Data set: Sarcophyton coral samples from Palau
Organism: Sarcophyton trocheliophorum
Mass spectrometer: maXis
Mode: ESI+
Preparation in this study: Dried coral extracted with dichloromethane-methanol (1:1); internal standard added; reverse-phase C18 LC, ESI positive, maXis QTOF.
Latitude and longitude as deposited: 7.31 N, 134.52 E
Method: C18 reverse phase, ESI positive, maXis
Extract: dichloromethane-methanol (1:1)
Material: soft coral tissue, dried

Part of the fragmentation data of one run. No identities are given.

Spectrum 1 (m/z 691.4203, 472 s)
191.0845 15
313.1700 14
325.1314 22
327.1797 15
329.1948 15
337.1673 30
339.1828 38
341.1991 52
342.2037 23
343.1763 18
343.2129 30
355.1802 100
356.1859 30
357.1945 43
358.2034 17
359.2047 23
371.1718 28
373.1887 29
389.1871 24
530.4888 17
563.2950 16
643.3905 15
645.4092 59
646.4176 31
673.4072 14
688.3954 38
689.4220 68
691.4256 95

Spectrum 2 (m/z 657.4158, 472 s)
133.0747 6
175.0901 5
297.1664 5
311.1854 8
323.1862 5
325.1679 5
325.2026 7
327.2104 6
337.1654 10
338.1735 7
339.1819 39
340.1918 9
341.1974 29
342.2056 9
343.1813 13
343.2161 14
355.1790 19
356.1830 6
357.1962 16
371.1752 9
373.1912 9
534.4824 9
641.4166 6
654.4253 26
654.5266 6
655.4077 40
655.5009 7
657.4158 100

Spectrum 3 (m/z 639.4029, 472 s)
157.0780 4
159.0554 5
186.0450 5
323.1856 6
324.1947 27
325.2024 12
337.1706 7
338.1764 100
339.1807 63
340.1877 8
341.1987 6
355.1789 5
356.1842 5
357.1909 4
500.4851 6
518.4926 5
623.4003 4
637.3940 20
639.4039 80

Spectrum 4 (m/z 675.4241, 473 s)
271.1181 4
325.1308 6
325.2011 4
326.1380 4
327.1447 4
339.1844 20
340.1869 5
341.1999 42
342.2039 11
343.2150 15
355.1793 100
356.1823 23
357.1910 16
358.2002 4
359.2139 9
371.1767 10
372.1768 5
373.1909 5
389.1874 5
661.4033 5
672.3967 14
673.4119 50
675.4233 41

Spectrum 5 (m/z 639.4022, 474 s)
84.9950 6
105.0420 4
133.0761 5
186.0463 7
262.2352 5
280.2535 5
285.1724 4
315.1824 4
323.1899 9
324.1962 23
325.2047 7
337.1648 5
338.1753 100
339.1803 46
340.1864 14
341.1953 5
355.1831 5
357.1960 4
358.2109 5
500.4771 8
518.4881 7
636.4036 5
637.3945 17
639.4029 61

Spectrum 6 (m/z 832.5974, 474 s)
104.0767 17
109.0719 2
132.0763 13
178.0928 2
184.0536 4
228.1804 3
262.1620 2
317.2034 2
327.1607 2
339.1809 3
341.1949 2
371.1721 3
490.3727 3
517.2712 4
796.5723 11
797.5859 3
798.5887 3
812.5694 17
813.5785 9
814.5872 33
815.5876 21
816.5956 9
829.4803 2
829.5338 5
830.4169 2
830.5829 49
832.5970 100

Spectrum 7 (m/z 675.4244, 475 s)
133.0751 7
311.1498 8
312.1548 7
325.1285 45
326.1353 31
327.1464 8
339.1839 41
340.1908 17
341.1993 84
342.2029 14
343.1794 7
343.2137 36
353.1634 9
355.1794 100
356.1827 35
357.1932 26
358.1963 8
359.2101 14
361.2286 7
371.1758 18
373.1890 17
389.1885 13
647.3831 7
655.4158 9
659.3911 7
672.3979 26
673.4136 69
675.4236 53

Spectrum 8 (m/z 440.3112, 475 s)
69.0344 1
97.0347 1
97.0679 1
105.0406 6
109.0328 1
125.0400 1
135.0548 1
135.0941 1
137.0721 1
147.0934 1
159.0678 2
183.0969 1
265.2455 1
279.1443 1
335.3385 1
338.3341 2
369.3196 6
370.3204 3
381.2009 1
437.1887 1
437.2195 1
437.3191 15
438.1871 1
438.3240 7
440.3109 100

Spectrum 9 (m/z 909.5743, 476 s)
184.0525 1
413.2301 1
431.3073 2
441.2166 2
442.2224 1
445.2607 1
459.3044 19
460.3076 6
473.2478 3
474.2505 1
501.2446 6
502.2481 3
831.5400 1
849.5591 9
850.5613 4
851.5599 3
852.5626 1
891.5692 1
905.5234 3
906.5315 7
907.5388 4
909.5743 100

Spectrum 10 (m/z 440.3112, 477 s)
95.0527 13
105.0391 53
121.0771 19
137.0312 14
142.0059 19
145.0774 17
160.0520 30
161.1093 15
165.0687 29
168.9971 15
184.0518 17
214.1060 19
265.2464 15
300.3483 14
323.2201 30
335.3274 18
338.3338 14
341.2220 18
342.2304 23
359.2357 23
369.3224 87
370.3182 21
437.1869 20
437.3146 16
437.3813 21
438.2992 20
438.3959 16
440.3151 100

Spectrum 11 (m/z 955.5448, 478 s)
334.2350 1
517.2736 1
679.3328 12
680.3339 4
681.3371 1
793.4924 2
794.4942 1
955.5450 100

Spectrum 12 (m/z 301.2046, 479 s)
91.0224 28
95.0191 33
95.0542 32
105.0406 46
107.0558 44
109.0349 26
109.0718 30
119.0576 55
121.0740 31
123.0537 26
131.0582 38
133.0749 49
142.0518 26
143.0615 24
145.0760 72
147.0564 27
147.0935 36
149.0721 58
157.0796 36
159.0938 59
161.1107 32
163.0893 45
171.0947 41
173.1110 24
175.0903 100
189.1087 34
197.1145 27
301.2030 33

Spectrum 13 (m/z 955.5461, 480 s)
149.1094 1
313.2628 1
339.1848 1
371.1724 1
390.0223 1
475.3037 1
491.2587 1
518.4888 2
541.3625 3
621.3944 1
623.4016 1
638.3467 1
639.3958 1
641.4132 1
642.4167 1
653.3141 5
654.3184 1
655.4070 1
679.3260 3
680.3301 1
705.3491 2
706.3546 2
793.4894 1
794.4966 1
952.5953 1
953.5736 1
953.6003 1
955.5444 100

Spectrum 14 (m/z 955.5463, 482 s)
163.0532 1
217.1022 1
257.1448 1
265.1672 1
307.2192 1
339.1848 1
355.1823 1
437.2018 1
440.3085 3
451.2567 1
518.4944 1
541.3704 10
542.3682 3
601.2729 1
641.4142 2
643.4357 1
653.3114 7
654.3138 3
655.3218 1
657.4158 1
658.4370 1
679.3279 3
705.3461 3
793.4871 1
952.5766 1
952.6490 1
953.5683 2
955.5453 100

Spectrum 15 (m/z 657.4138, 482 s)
119.0573 6
161.0745 6
163.0509 7
310.1786 17
311.1841 15
323.1917 6
325.2045 11
338.1754 11
339.1839 74
340.1865 21
341.1978 62
342.2036 16
343.2129 29
355.1798 49
356.1832 17
357.1961 28
358.1983 7
359.2141 8
371.1734 26
372.1768 7
373.1887 13
541.3702 7
637.4056 6
654.4047 10
654.5312 9
655.4030 99
655.4968 13
657.4148 100

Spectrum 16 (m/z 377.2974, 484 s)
95.0551 5
109.0350 6
119.0584 5
123.0530 17
133.0741 5
135.0549 6
161.1122 4
179.1221 100
180.1261 12
321.2332 10
377.2964 44

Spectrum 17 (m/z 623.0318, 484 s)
269.9236 4
287.9357 4
289.9315 6
290.9139 4
311.9350 4
331.9443 11
333.9400 4
351.9507 7
353.9461 4
393.9633 19
413.9702 11
415.9666 11
455.9827 16
457.9792 6
475.9892 18
477.9857 34
478.9849 4
540.0040 88
541.0068 11
558.0153 27
559.0177 4
623.0318 100

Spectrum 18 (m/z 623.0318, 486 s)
289.9306 6
290.9146 4
331.9433 11
351.9529 8
353.9461 4
393.9630 18
413.9702 11
415.9670 11
455.9818 15
457.9789 6
475.9900 18
477.9857 33
478.9850 4
540.0038 86
541.0059 9
558.0150 28
623.0314 100

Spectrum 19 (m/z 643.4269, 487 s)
163.0520 8
243.1190 6
262.2408 11
264.2545 21
265.2547 7
280.2498 13
313.1660 6
325.2017 12
338.1780 41
339.1822 32
340.1858 7
341.1994 8
355.1829 16
357.1939 30
358.1948 6
371.1733 7
500.4802 19
501.4880 7
502.4926 26
503.5036 6
518.4918 19
519.4928 8
520.5068 16
522.5207 19
640.4062 12
640.5166 8
641.4206 100
643.4299 66

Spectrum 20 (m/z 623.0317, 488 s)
289.9305 4
291.9268 4
331.9430 10
333.9411 3
351.9501 7
353.9466 4
393.9637 20
413.9707 11
415.9663 12
455.9821 16
457.9790 4
475.9893 18
477.9857 30
540.0038 82
541.0047 10
558.0149 25
623.0316 100

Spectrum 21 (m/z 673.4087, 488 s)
163.0515 8
175.0913 7
325.1293 18
325.2034 15
329.1617 8
337.1684 12
339.1829 39
340.1874 12
341.1985 39
343.1807 8
343.2153 11
353.1636 8
355.1791 51
356.1842 18
357.1921 31
359.2108 14
371.1716 22
372.1751 8
373.1900 14
528.5117 9
546.5196 12
655.4010 7
670.4533 67
670.9633 33
671.2191 10
671.3926 44
671.4434 30
673.4124 100

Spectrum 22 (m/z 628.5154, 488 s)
84.9957 13
95.0541 6
144.0750 4
145.0251 9
145.0780 2
151.1241 11
161.1121 2
163.0514 2
169.1373 6
173.0724 2
175.0871 2
204.1051 2
223.1274 2
295.1770 2
297.1727 2
338.1763 2
339.1803 4
341.1977 2
355.1818 4
372.2648 2
374.1941 2
607.4006 2
611.4252 5
625.0440 3
625.4128 8
626.4206 4
626.4961 2
628.5156 100

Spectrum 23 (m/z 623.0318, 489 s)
269.9223 4
289.9310 5
290.9157 4
331.9433 10
351.9503 7
353.9467 4
393.9633 21
395.9613 3
413.9706 12
415.9651 12
455.9831 16
457.9799 5
475.9890 19
477.9855 33
478.9822 4
540.0042 81
541.0058 9
558.0154 28
559.0182 4
623.0313 100

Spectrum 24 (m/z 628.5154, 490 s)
83.0528 2
84.9957 13
95.0545 3
109.0712 2
144.0787 5
145.0251 12
145.0779 2
147.0920 2
151.1250 8
159.0947 2
169.1365 9
175.0870 2
204.1051 4
239.2220 3
313.1691 2
331.1761 2
338.1734 4
339.1791 3
355.1757 2
356.1844 1
372.2661 1
511.2339 3
556.2339 2
611.4312 3
625.0434 3
625.4200 8
626.4217 5
628.5157 100

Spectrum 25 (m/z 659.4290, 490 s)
175.0886 9
323.1816 7
325.2055 18
327.1841 9
327.2210 9
337.1697 15
338.1716 12
339.1836 69
340.1867 25
341.1990 44
342.2035 9
343.2152 34
344.2207 8
355.1808 37
356.1855 10
357.1940 31
358.2022 7
359.2111 14
371.1747 15
373.1870 19
375.2121 7
403.2018 9
639.4085 8
643.4020 7
656.4175 21
656.5501 9
657.4167 96
659.4261 100

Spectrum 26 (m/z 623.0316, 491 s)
289.9305 6
331.9436 8
351.9511 7
353.9464 4
393.9625 19
395.9598 4
413.9699 11
415.9662 11
455.9832 15
457.9778 5
475.9900 16
477.9857 31
478.9844 4
540.0042 83
541.0092 7
558.0156 25
623.0317 100

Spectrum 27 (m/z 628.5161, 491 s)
84.9955 12
95.0547 3
109.0355 2
109.0717 4
135.0904 2
144.0778 4
145.0247 10
149.0730 2
151.1250 7
152.1280 2
161.1105 2
169.1384 7
175.0913 2
204.1054 3
295.1755 3
325.2009 3
331.1772 2
338.1765 7
339.1812 4
341.1939 2
343.1754 2
356.1785 2
511.2441 2
611.4232 4
625.0369 4
625.4103 21
626.4121 12
628.5140 100

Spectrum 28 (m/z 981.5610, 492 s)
333.2345 1
347.0848 1
679.3313 7
680.3359 3
681.3380 1
705.3449 3
706.3513 1
819.5054 1
820.5065 1
979.6044 1
981.5604 100

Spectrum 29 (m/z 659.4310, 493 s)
133.0750 2
297.1926 3
315.1851 2
325.2051 4
327.1832 2
327.2170 2
337.1686 8
338.1707 3
339.1821 22
340.1860 10
341.1980 9
342.2033 3
343.2149 9
344.2161 2
353.1638 2
355.1804 9
356.1862 3
357.1936 7
358.1980 2
359.2103 2
371.1705 2
373.1916 4
534.4875 3
639.4053 2
656.4150 7
656.5415 2
657.4143 25
659.4290 100

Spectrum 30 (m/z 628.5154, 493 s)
84.9962 9
95.0549 4
144.0780 5
145.0244 12
147.0946 3
149.1082 3
151.1252 12
169.0818 4
199.1292 4
203.0872 4
204.1040 4
213.1100 4
215.0896 4
265.1805 4
313.2599 4
315.1837 5
317.2027 4
338.1757 16
339.1835 7
341.2053 3
355.1810 6
356.1839 5
373.2019 4
625.0352 8
625.4250 21
626.4191 10
626.4898 6
628.5151 100
